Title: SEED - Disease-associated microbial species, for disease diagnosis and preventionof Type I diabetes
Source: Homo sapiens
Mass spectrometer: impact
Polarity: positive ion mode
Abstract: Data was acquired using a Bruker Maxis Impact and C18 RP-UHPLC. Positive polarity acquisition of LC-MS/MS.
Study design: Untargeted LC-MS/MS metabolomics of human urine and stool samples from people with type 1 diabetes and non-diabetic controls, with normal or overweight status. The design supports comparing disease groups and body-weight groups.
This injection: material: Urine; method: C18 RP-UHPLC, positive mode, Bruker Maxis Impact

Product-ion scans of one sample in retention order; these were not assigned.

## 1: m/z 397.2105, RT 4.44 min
high (> 50 %): 272.1259 | mid (15–50 %): 149.0595 273.1302 395.2027 395.2356 395.2880 397.2145 | low (≤ 15 %): 105.0345 145.1011 212.1623

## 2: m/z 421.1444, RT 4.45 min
high (> 50 %): 421.1442 | mid (15–50 %): 419.2366 | low (≤ 15 %): 95.0852 123.0798 133.1002 261.1071 269.1743 300.1820 335.1784 419.2018

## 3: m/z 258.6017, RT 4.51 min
high (> 50 %): 105.0329 197.0111 215.0219 | mid (15–50 %): 160.9903 163.0747 179.0009 | low (≤ 15 %): 106.0368 133.0162 211.0268 216.0255

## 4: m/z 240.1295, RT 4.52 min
high (> 50 %): 105.0329 | mid (15–50 %): 163.0747 | low (≤ 15 %): 77.0380 95.0483 106.0362 164.0781

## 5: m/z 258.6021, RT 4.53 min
high (> 50 %): 105.0328 197.0111 215.0217 | mid (15–50 %): 160.9898 163.0746 179.0011 | low (≤ 15 %): 106.0355 198.0147 216.0244 233.0300

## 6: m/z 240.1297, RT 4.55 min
high (> 50 %): 105.0330 | mid (15–50 %): 163.0745 | low (≤ 15 %): 77.0381 95.0483 106.0361 164.0781

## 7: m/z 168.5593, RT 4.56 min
high (> 50 %): 105.0338 | mid (15–50 %): 77.0380 84.9588 95.0485 131.0022 133.0154 | low (≤ 15 %): 96.9955 102.9705 112.9897 149.0118

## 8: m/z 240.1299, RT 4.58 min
high (> 50 %): 105.0328 | mid (15–50 %): 163.0747 | low (≤ 15 %): 77.0376 95.0484 106.0363 123.0425 164.0779

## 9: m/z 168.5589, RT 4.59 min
high (> 50 %): 105.0338 | mid (15–50 %): 77.0365 95.0483 112.9909 131.0009 149.0125 | low (≤ 15 %): 84.9587 110.9751 115.0063 133.0163

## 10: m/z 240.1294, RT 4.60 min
high (> 50 %): 105.0327 | mid (15–50 %): 163.0748 | low (≤ 15 %): 77.0378 95.0483 106.0363 123.0430 164.0783

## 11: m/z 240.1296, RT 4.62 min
high (> 50 %): 105.0328 | mid (15–50 %): 163.0744 | low (≤ 15 %): 77.0386 95.0482 106.0360 164.0781

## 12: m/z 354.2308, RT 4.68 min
high (> 50 %): 352.2142 354.2285 | low (≤ 15 %): 95.0844 131.0842 233.0667 243.0529 247.0858 287.1145 351.1756 351.2093

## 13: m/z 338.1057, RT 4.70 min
high (> 50 %): 338.1073 | mid (15–50 %): 105.0326 105.0685 107.0842 123.0808 149.0982 215.0214 215.0557 247.0824 336.2194

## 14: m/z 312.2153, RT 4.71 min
high (> 50 %): 149.0590 | mid (15–50 %): 105.0331 310.2022 | low (≤ 15 %): 81.0698 95.0843 107.0829 109.1000 122.0959 123.0790 140.1058

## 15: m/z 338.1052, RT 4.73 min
high (> 50 %): 336.1838 338.1057 | mid (15–50 %): 105.0329 153.0878 197.0131 215.0187 242.0710 258.9636 336.2163 336.2532

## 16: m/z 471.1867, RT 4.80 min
high (> 50 %): 245.0682 263.0785 301.0935 471.1866 | mid (15–50 %): 227.0572 261.1072 319.1045 | low (≤ 15 %): 259.0874 264.0812 302.0958

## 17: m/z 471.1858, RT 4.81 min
high (> 50 %): 245.0681 263.0784 301.0940 471.1855 | mid (15–50 %): 227.0569 261.1071 319.1048 | low (≤ 15 %): 259.0880 264.0801 283.0837

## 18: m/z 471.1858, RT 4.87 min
high (> 50 %): 245.0672 263.0779 301.0934 471.1862 | mid (15–50 %): 227.0572 233.0760 261.1078 319.1044 | low (≤ 15 %): 302.0970 469.2295

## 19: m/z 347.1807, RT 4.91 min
high (> 50 %): 347.1801 | low (≤ 15 %): 107.0854 109.1007 123.0817 133.1019 135.1149 211.1279 293.2072 345.1638 345.2027

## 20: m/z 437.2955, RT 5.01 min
high (> 50 %): 435.2665 | mid (15–50 %): 123.0546 141.0653 437.2938 | low (≤ 15 %): 125.0940 204.0398 245.0695 247.0805 419.2858 434.2533

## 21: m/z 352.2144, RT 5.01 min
high (> 50 %): 352.2133 | mid (15–50 %): 333.1995 350.1981 | low (≤ 15 %): 107.0842 121.1010 215.0169 229.0735 247.0858 259.0815 350.2682

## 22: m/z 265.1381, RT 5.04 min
high (> 50 %): 215.0221 245.0713 249.1446 265.1395 | mid (15–50 %): 93.0676 105.0352 105.0706 116.9959 133.0646 263.0743

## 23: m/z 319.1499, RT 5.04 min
high (> 50 %): 319.1492 | low (≤ 15 %): 97.0651 135.1169 150.0618 197.1141 215.0193 245.0688 261.1091 263.0727 317.1729

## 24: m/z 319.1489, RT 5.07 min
high (> 50 %): 319.1487 | mid (15–50 %): 197.1118 | low (≤ 15 %): 145.1004 221.1388 230.1382 239.1478 261.1126 263.0765 302.1772 317.1699

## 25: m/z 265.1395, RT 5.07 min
high (> 50 %): 196.0934 224.1241 249.1451 265.1403 | mid (15–50 %): 133.1017 145.0993 169.0699 215.1214 233.1292 245.0665

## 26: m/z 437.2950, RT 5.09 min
high (> 50 %): 435.2667 | mid (15–50 %): 123.0545 141.0649 437.2950 | low (≤ 15 %): 109.0995 111.0797 385.3102 417.2542 419.2866 434.2526

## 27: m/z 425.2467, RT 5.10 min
high (> 50 %): 130.0642 425.2475 | mid (15–50 %): 168.1005 180.1001 423.2330 | low (≤ 15 %): 126.0890 131.0675 386.3134 422.2567 423.1937

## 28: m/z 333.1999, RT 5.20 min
high (> 50 %): 149.0582 | mid (15–50 %): 105.0331 165.0535 333.2007 | low (≤ 15 %): 121.0283 121.1006 150.0623 195.0983 331.1540 331.1869

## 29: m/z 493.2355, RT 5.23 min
high (> 50 %): 491.2903 493.2362 | low (≤ 15 %): 125.0943 149.0962 191.1046 233.0735 245.1386 249.1079 305.1338 490.2792

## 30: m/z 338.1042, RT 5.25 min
high (> 50 %): 180.1005 336.1830 | mid (15–50 %): 209.0744 335.1799 338.1024 | low (≤ 15 %): 105.0324 179.0688 245.0656 258.9589 263.0766

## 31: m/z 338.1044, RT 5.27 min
high (> 50 %): 180.0996 | mid (15–50 %): 240.0540 242.0664 336.1834 338.1034 | low (≤ 15 %): 181.1027 206.0477 215.0204 224.0573 336.2156

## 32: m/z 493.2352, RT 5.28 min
high (> 50 %): 493.2349 | low (≤ 15 %): 145.0995 180.1008 227.1246 243.1576 249.1065 305.1307 490.2368 490.2864 491.2892

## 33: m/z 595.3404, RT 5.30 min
high (> 50 %): 180.1001 | mid (15–50 %): 303.1674 | low (≤ 15 %): 124.0744 181.1036 304.1701 305.1808 345.1764 470.2583 593.3198 595.3383

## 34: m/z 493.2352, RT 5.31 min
high (> 50 %): 491.2870 493.2351 | low (≤ 15 %): 163.1113 175.1107 180.0992 207.1002 449.2552 473.2794 490.2549 490.3362

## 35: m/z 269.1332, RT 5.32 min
high (> 50 %): 267.1543 | mid (15–50 %): 249.1437 | low (≤ 15 %): 107.0835 119.0841 133.1005 173.1336 197.0126 215.0208 228.1425 237.1496

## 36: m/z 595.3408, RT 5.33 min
high (> 50 %): 180.1003 | mid (15–50 %): 303.1672 | low (≤ 15 %): 124.0743 181.1037 304.1703 305.1822 470.2593

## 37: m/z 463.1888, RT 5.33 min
high (> 50 %): 463.1883 | mid (15–50 %): 180.1004 347.1053 | low (≤ 15 %): 233.0760 243.0838 348.1142 349.1378 367.1491 461.2441 461.2831

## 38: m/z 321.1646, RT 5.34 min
high (> 50 %): 180.1003 | mid (15–50 %): 181.1039 224.0561 242.0674 243.0711 | low (≤ 15 %): 120.0799 197.0100 206.0481 215.0203 319.1860

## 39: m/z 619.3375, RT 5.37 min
high (> 50 %): 202.0820 315.1647 | mid (15–50 %): 180.1003 316.1678 327.1643 619.3380 | low (≤ 15 %): 148.0721 313.1490 367.1494 539.9983

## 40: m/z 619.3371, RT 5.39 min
high (> 50 %): 202.0819 315.1646 | mid (15–50 %): 180.1004 316.1682 327.1644 619.3383 | low (≤ 15 %): 148.0718 203.0854 313.1484 539.9987

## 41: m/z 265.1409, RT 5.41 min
high (> 50 %): 249.1439 265.1375 | mid (15–50 %): 105.0700 119.0850 121.1010 123.1133 131.0851 163.0018 215.0207 219.0564

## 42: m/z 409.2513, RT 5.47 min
high (> 50 %): 409.2509 | mid (15–50 %): 407.2354 | low (≤ 15 %): 107.0849 133.0980 245.0654 269.1342 335.1862 353.1962 371.2033 385.1848

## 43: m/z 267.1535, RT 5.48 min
high (> 50 %): 267.1536 | mid (15–50 %): 249.1438 | low (≤ 15 %): 107.0836 123.0794 133.0629 133.0983 144.9905 209.0501 215.0160 265.1374

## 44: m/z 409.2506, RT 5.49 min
high (> 50 %): 409.2515 | low (≤ 15 %): 109.1008 119.0837 269.1327 335.1822 353.1948 371.2078 385.1859 407.1956 407.2328

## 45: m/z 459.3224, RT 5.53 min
high (> 50 %): 459.3237 | low (≤ 15 %): 109.0979 135.1114 151.0714 233.0735 247.0811 261.1050 263.0824 457.2513 457.3109

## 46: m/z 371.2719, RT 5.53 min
high (> 50 %): 371.2719 | mid (15–50 %): 369.2589 | low (≤ 15 %): 95.0844 147.0431 149.0571 161.1294 245.0674 263.0769 353.1929 357.2747

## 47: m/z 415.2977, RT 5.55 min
high (> 50 %): 415.2982 | low (≤ 15 %): 95.0842 211.1483 245.0667 263.0777 335.1856 353.1958 357.2733 381.3068 413.2821

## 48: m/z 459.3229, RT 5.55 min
high (> 50 %): 459.3233 | low (≤ 15 %): 119.0833 121.0978 145.0967 233.0739 353.1959 416.2773 457.2180 457.2512 457.3120

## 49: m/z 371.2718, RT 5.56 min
high (> 50 %): 371.2720 | mid (15–50 %): 369.2555 | low (≤ 15 %): 107.0853 121.0988 147.1143 149.0566 161.1295 245.0650 357.2748 369.1858

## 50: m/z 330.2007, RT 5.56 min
high (> 50 %): 149.0580 330.2005 | mid (15–50 %): 105.0333 | low (≤ 15 %): 107.0851 119.0824 125.0927 141.1258 149.0951 247.0814 328.2501

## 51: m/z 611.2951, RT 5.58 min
high (> 50 %): 611.2963 | mid (15–50 %): 423.1934 | low (≤ 15 %): 197.0774 211.0907 213.1116 227.1251 424.1971 437.2094 438.2130 609.3168

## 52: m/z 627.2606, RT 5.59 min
high (> 50 %): 627.2612 | mid (15–50 %): 213.1095 227.1264 263.0771 439.1580 453.1741 457.1684 | low (≤ 15 %): 440.1616 624.0244 625.3477

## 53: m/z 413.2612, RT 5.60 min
high (> 50 %): 413.2615 | low (≤ 15 %): 199.1452 353.1973 355.2588 371.2064 392.7406 401.7516 410.2539 411.2159 411.2605

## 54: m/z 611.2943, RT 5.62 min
high (> 50 %): 611.2955 | mid (15–50 %): 423.1935 | low (≤ 15 %): 197.0763 211.0914 213.1088 227.1261 424.1965 437.2089 438.2117 609.3154

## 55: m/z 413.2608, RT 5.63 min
high (> 50 %): 413.2611 | low (≤ 15 %): 107.0851 309.2540 353.2011 355.2572 356.2640 392.7466 401.7512 411.2243 411.2674

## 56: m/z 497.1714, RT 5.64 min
high (> 50 %): 497.1716 | mid (15–50 %): 233.0757 381.0898 | low (≤ 15 %): 133.0847 234.0802 261.1058 277.0657 382.0919 494.3018 495.2832

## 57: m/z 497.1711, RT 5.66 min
high (> 50 %): 497.1715 | mid (15–50 %): 233.0759 381.0892 | low (≤ 15 %): 129.0499 234.0806 261.1074 277.0643 375.1346 382.0920 495.2801

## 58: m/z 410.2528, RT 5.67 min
high (> 50 %): 309.2525 355.2568 | mid (15–50 %): 145.0998 159.1174 215.1774 310.2600 337.2468 407.2358 408.2365 410.2542

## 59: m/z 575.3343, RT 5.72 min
high (> 50 %): 227.1256 261.1066 337.1000 | mid (15–50 %): 125.0949 171.1010 189.1100 245.1364 365.1313 387.2307 573.2952

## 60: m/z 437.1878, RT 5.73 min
high (> 50 %): 437.1874 | mid (15–50 %): 435.2642 | low (≤ 15 %): 107.0833 245.0673 303.1128 351.1795 369.1908 371.2071 375.2455 434.2509

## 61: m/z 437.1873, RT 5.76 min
high (> 50 %): 437.1881 | low (≤ 15 %): 227.1263 245.0651 303.1151 353.1973 369.1936 389.2179 434.2188 435.1755 435.2655

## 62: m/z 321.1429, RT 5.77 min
high (> 50 %): 245.0672 263.0760 | mid (15–50 %): 125.0948 189.0429 227.0571 | low (≤ 15 %): 97.1001 171.0310 209.0467 246.0692 301.0905

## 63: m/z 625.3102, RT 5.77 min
high (> 50 %): 622.0195 625.3103 | mid (15–50 %): 437.2083 623.0222 | low (≤ 15 %): 211.0914 227.1246 438.2108 477.9843 539.9974 558.0113

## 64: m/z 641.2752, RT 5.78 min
high (> 50 %): 453.1735 641.2745 | mid (15–50 %): 227.1248 263.0770 454.1762 471.1834 | low (≤ 15 %): 245.0657 301.0929 415.1595 472.1872

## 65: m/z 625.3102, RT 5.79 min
high (> 50 %): 622.0196 625.3101 | mid (15–50 %): 437.2089 623.0213 | low (≤ 15 %): 211.0918 227.1250 415.2273 438.2122 477.9832 539.9985

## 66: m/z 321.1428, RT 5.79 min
high (> 50 %): 245.0673 263.0772 | mid (15–50 %): 189.0416 227.0562 | low (≤ 15 %): 97.0995 125.0949 171.0315 209.0459 246.0707 301.0932

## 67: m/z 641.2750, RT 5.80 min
high (> 50 %): 227.1251 453.1738 641.2749 | mid (15–50 %): 263.0768 454.1757 471.1837 | low (≤ 15 %): 245.0672 301.0927 415.1589 472.1866

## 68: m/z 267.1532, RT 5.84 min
high (> 50 %): 267.1519 | mid (15–50 %): 166.1207 249.1426 | low (≤ 15 %): 79.0537 98.9862 162.9992 215.0212 215.0542 222.1819 265.1367

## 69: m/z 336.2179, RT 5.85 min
high (> 50 %): 336.2169 | mid (15–50 %): 105.0292 215.0163 217.0721 245.0677 294.2391 334.2048 | low (≤ 15 %): 229.0741 247.0840 259.0826

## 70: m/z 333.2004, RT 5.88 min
high (> 50 %): 149.0576 333.1989 | mid (15–50 %): 105.0321 331.1847 | low (≤ 15 %): 150.0593 215.0215 229.0713 231.0896 247.0832 285.0961

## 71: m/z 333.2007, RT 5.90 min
high (> 50 %): 149.0577 333.1987 | mid (15–50 %): 105.0327 247.0817 331.1833 | low (≤ 15 %): 93.0690 150.0593 179.0681 199.0608 229.0701

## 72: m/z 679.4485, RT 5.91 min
high (> 50 %): 679.4492 | mid (15–50 %): 337.0998 365.1308 | low (≤ 15 %): 335.2152 338.1037 365.2250 366.1333 367.2032 369.1926 677.4317

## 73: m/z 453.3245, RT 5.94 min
high (> 50 %): 357.2737 | mid (15–50 %): 149.0579 358.2763 | low (≤ 15 %): 105.0319 149.1309 161.1311 215.1763 247.1647 334.0928 339.2622

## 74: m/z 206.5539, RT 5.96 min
high (> 50 %): 105.0329 178.9996 197.0095 | mid (15–50 %): 77.0377 95.0475 160.9902 | low (≤ 15 %): 106.0472 116.9992 180.0003 198.0120

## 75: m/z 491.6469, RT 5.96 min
high (> 50 %): 149.0573 334.0911 | mid (15–50 %): 105.0316 475.0981 | low (≤ 15 %): 215.0195 285.0600 335.0937 371.0740 389.0840 476.1015

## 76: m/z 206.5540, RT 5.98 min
high (> 50 %): 105.0320 178.9988 197.0093 | mid (15–50 %): 95.0467 160.9888 | low (≤ 15 %): 77.0371 106.0369 116.9958 183.9978 198.0105

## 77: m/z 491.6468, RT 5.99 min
high (> 50 %): 149.0573 334.0910 | mid (15–50 %): 105.0316 475.0982 | low (≤ 15 %): 215.0192 285.0597 335.0936 371.0739 389.0844 476.1014

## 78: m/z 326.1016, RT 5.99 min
high (> 50 %): 105.0318 149.0572 | mid (15–50 %): 199.0426 | low (≤ 15 %): 95.0468 106.0366 150.0614 181.0328 207.0480 225.0583 303.0675

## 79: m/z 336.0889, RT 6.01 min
high (> 50 %): 105.0318 149.0575 215.0194 | mid (15–50 %): 178.9990 197.0091 | low (≤ 15 %): 106.0352 150.0610 160.9886 267.0500 285.0600

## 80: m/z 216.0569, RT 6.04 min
high (> 50 %): 105.0325 178.9994 197.0090 | mid (15–50 %): 95.0473 160.9887 | low (≤ 15 %): 77.0371 106.0367 116.9990 180.0012 198.0131

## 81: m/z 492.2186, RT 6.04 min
high (> 50 %): 105.0318 149.0575 334.0921 | mid (15–50 %): 475.0986 | low (≤ 15 %): 197.0099 215.0194 285.0600 335.0951 371.0745 389.0847

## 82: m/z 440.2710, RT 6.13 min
high (> 50 %): 299.2534 | mid (15–50 %): 300.2581 355.2087 373.2206 | low (≤ 15 %): 109.0983 180.9867 247.0839 261.0985 268.2622 371.2086

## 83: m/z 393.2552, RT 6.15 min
high (> 50 %): 393.2553 | mid (15–50 %): 245.0658 355.2077 373.2175 391.2336 | low (≤ 15 %): 243.0866 247.0798 261.0945 263.0783 309.1816

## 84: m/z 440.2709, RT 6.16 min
high (> 50 %): 373.2195 | mid (15–50 %): 299.2531 355.2107 374.2218 391.2300 | low (≤ 15 %): 233.0751 261.1004 300.2598 392.2422 437.2625

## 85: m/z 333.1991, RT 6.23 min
high (> 50 %): 149.0573 | mid (15–50 %): 105.0316 333.1965 | low (≤ 15 %): 95.0824 150.0601 215.0201 229.0704 233.0671 247.0814 331.1684

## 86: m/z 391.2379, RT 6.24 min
high (> 50 %): 391.2407 | low (≤ 15 %): 149.0613 233.0689 245.0659 247.0804 263.0785 349.1689 367.1735 389.1866 389.2184

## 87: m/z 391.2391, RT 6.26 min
high (> 50 %): 391.2377 | low (≤ 15 %): 149.0600 229.0737 233.0671 245.0709 247.0835 249.0626 263.0744 371.2111 389.2268

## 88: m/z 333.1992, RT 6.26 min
high (> 50 %): 149.0580 | mid (15–50 %): 105.0327 333.1981 | low (≤ 15 %): 150.0612 215.0551 229.0721 245.0632 247.0803 331.1462 331.1823

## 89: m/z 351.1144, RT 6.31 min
high (> 50 %): 351.1150 | low (≤ 15 %): 109.0989 245.0575 247.0772 261.1015 277.1310 311.1804 329.1975 349.1922 349.2271

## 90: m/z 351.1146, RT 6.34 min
high (> 50 %): 351.1148 | low (≤ 15 %): 81.0667 95.0856 135.1138 149.0570 217.0696 276.9996 311.1833 329.1928 349.1905

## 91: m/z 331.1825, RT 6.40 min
high (> 50 %): 149.0569 | mid (15–50 %): 105.0320 135.0433 209.0648 331.1827 | low (≤ 15 %): 150.0593 197.0101 203.0574 311.1838 329.1939

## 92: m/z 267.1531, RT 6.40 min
high (> 50 %): 267.1536 | mid (15–50 %): 172.9508 249.1439 | low (≤ 15 %): 98.9828 136.9286 190.9596 197.0108 215.0206 221.0670 265.1337

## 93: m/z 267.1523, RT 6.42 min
high (> 50 %): 267.1524 | mid (15–50 %): 98.9821 154.9396 172.9484 249.1416 | low (≤ 15 %): 136.9273 144.9899 190.9559 215.0215 265.1370

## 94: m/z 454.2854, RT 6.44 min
high (> 50 %): 313.2689 | mid (15–50 %): 155.0080 282.2730 314.2701 405.1541 | low (≤ 15 %): 98.9835 387.1459 406.1578 423.1653 451.2617

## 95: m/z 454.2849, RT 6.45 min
high (> 50 %): 313.2691 | mid (15–50 %): 155.0086 282.2754 314.2728 405.1572 | low (≤ 15 %): 283.2773 387.1452 423.1612 424.1736 451.2561

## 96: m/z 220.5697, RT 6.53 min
high (> 50 %): 105.0322 197.0085 215.0205 | mid (15–50 %): 95.0480 160.9882 178.9987 | low (≤ 15 %): 77.0380 116.9985 214.9838 216.0222

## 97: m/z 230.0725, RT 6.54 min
high (> 50 %): 105.0318 197.0089 215.0187 | mid (15–50 %): 160.9884 178.9998 | low (≤ 15 %): 77.0379 95.0475 106.0342 117.0011 216.0227

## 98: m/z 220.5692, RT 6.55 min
high (> 50 %): 105.0319 197.0081 215.0193 | mid (15–50 %): 178.9987 | low (≤ 15 %): 77.0375 95.0470 106.0350 117.0004 160.9875 217.0735

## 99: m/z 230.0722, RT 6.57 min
high (> 50 %): 105.0321 197.0088 215.0191 | mid (15–50 %): 178.9986 | low (≤ 15 %): 77.0367 95.0482 116.9986 160.9879 198.0136 216.0216

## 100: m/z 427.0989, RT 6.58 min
high (> 50 %): 105.0315 215.0183 | mid (15–50 %): 163.0721 178.9987 197.0082 365.1299 399.1044 419.1700 427.0971 | low (≤ 15 %): 106.0345

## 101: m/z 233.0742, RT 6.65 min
high (> 50 %): 105.0324 197.0099 215.0198 | mid (15–50 %): 160.9894 178.9979 | low (≤ 15 %): 77.0385 95.0452 106.0364 107.0852 216.0237

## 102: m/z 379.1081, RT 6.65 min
high (> 50 %): 105.0319 163.0724 337.1989 | low (≤ 15 %): 106.0371 215.0220 263.0732 319.1912 338.1974 355.2082 369.1876

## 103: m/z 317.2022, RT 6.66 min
high (> 50 %): 149.0570 | mid (15–50 %): 105.0315 | low (≤ 15 %): 106.0346 150.0610 215.0210 317.1989

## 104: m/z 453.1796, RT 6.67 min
high (> 50 %): 453.1795 | low (≤ 15 %): 105.0318 155.0657 163.1295 331.1444 337.1970 355.2148 369.1526 419.1677 451.2914

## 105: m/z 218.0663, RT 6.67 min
high (> 50 %): 105.0317 197.0092 215.0188 | mid (15–50 %): 95.0471 178.9973 | low (≤ 15 %): 106.0340 116.9977 150.9805 160.9892 198.0121

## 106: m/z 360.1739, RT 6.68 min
high (> 50 %): 105.0315 163.0725 | low (≤ 15 %): 106.0349 160.9887 164.0756 178.9979 197.0090 215.0182

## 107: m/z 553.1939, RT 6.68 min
high (> 50 %): 553.1927 | mid (15–50 %): 149.0572 333.0886 | low (≤ 15 %): 105.0307 150.0600 163.0739 180.0990 334.0902 337.1994 431.1590

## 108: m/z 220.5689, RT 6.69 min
high (> 50 %): 105.0316 197.0085 215.0187 | mid (15–50 %): 178.9982 | low (≤ 15 %): 77.0378 95.0477 106.0357 116.9993 160.9890 216.0223

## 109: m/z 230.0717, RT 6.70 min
high (> 50 %): 105.0319 197.0086 215.0189 | mid (15–50 %): 160.9881 178.9983 | low (≤ 15 %): 77.0365 95.0472 106.0367 198.0128 216.0213

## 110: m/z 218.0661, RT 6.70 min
high (> 50 %): 105.0316 197.0089 215.0186 | mid (15–50 %): 178.9984 | low (≤ 15 %): 77.0363 95.0461 106.0359 150.9821 160.9880 198.0115

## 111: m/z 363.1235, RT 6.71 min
high (> 50 %): 105.0315 | mid (15–50 %): 163.0724 197.0089 215.0186 | low (≤ 15 %): 95.0474 106.0347 160.9879 164.0758 178.9982 243.0943

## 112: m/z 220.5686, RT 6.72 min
high (> 50 %): 105.0322 197.0083 215.0185 | mid (15–50 %): 160.9884 178.9979 | low (≤ 15 %): 77.0369 95.0472 106.0350 198.0107 216.0214

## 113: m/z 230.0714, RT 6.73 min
high (> 50 %): 105.0318 197.0087 215.0185 | mid (15–50 %): 160.9883 178.9979 | low (≤ 15 %): 77.0372 95.0471 106.0352 116.9983 216.0224

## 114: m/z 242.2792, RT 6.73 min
high (> 50 %): 105.0316 197.0077 215.0182 | mid (15–50 %): 160.9872 178.9986 | low (≤ 15 %): 95.0470 106.0347 198.0101 216.0248 242.2796

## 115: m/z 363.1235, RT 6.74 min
high (> 50 %): 105.0312 163.0723 | mid (15–50 %): 197.0083 215.0185 | low (≤ 15 %): 95.0468 106.0346 160.9880 164.0759 178.9981 243.0942

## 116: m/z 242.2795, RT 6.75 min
high (> 50 %): 105.0310 197.0089 215.0185 | mid (15–50 %): 160.9889 178.9982 | low (≤ 15 %): 77.0364 163.0728 198.0120 216.0215 242.2798

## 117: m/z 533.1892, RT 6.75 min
high (> 50 %): 105.0312 163.0724 362.1212 399.1034 503.1274 | mid (15–50 %): 301.1031 504.1293 521.1363 | low (≤ 15 %): 215.0187 381.0935

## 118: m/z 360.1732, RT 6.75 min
high (> 50 %): 105.0313 163.0725 | mid (15–50 %): 215.0190 | low (≤ 15 %): 95.0472 106.0343 160.9884 164.0758 178.9984 197.0086
